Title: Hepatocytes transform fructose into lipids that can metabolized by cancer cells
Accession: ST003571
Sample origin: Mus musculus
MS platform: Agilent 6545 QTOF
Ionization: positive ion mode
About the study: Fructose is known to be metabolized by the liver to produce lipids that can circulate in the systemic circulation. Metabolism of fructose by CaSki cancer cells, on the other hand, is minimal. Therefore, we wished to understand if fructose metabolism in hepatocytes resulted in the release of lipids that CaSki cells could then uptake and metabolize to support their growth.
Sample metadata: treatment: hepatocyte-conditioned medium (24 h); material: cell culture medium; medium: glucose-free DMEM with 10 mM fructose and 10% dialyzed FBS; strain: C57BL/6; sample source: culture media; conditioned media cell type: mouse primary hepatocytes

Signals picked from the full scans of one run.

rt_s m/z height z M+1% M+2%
984 454.4 8.9e2 - - -
985 651.6 1.5e3 - - -
995 597.5 2.1e3 1 38 -
996 684.6 4.6e3 1 40 12
997 698.6 2.3e3 1 51 15
997 368.4 1.7e3 - - -
998 369.4 7.2e2 - - -
1006 283.3 7.7e2 - - -
1021 454.4 7.1e2 - - -
1021 304.3 7.0e2 - - -
1022 486.4 1.0e3 1 40 -
1023 1216.8 1.0e3 1 48 -
1023 346.3 7.8e2 - - -
1023 371.3 6.2e2 - - -
1024 1194.8 4.0e3 1 82 29
1024 284.3 2.6e3 - - -
1024 686.6 5.8e2 - - -
1024 256.3 6.4e3 - - -
1025 282.3 4.1e4 - - -
1025 1215.7 9.9e2 - - -
1025 265.3 9.4e2 - - -
1025 280.3 4.2e3 1 23 -
1025 592.6 3.6e3 1 44 18
1025 338.3 3.5e3 - - -
1026 371.3 6.1e2 - - -
1026 283.3 7.1e3 - - -
1026 257.3 1.4e3 - - -
1026 780.6 1.2e3 1 45 -
1026 263.2 7.2e2 - - -
1027 339.3 1.2e3 - - -
1027 777.6 7.9e2 1 57 -
1027 563.6 6.6e2 - - -
1028 385.3 1.4e3 1 32 -
1036 617.5 6.0e2 - - -
1038 650.6 5.8e2 - - -
1039 617.5 1.4e3 1 38 -
1039 582.5 9.3e2 1 35 -
1039 552.4 7.7e2 - - -
1039 530.4 9.1e2 - - -
1044 673.5 6.7e2 - - -
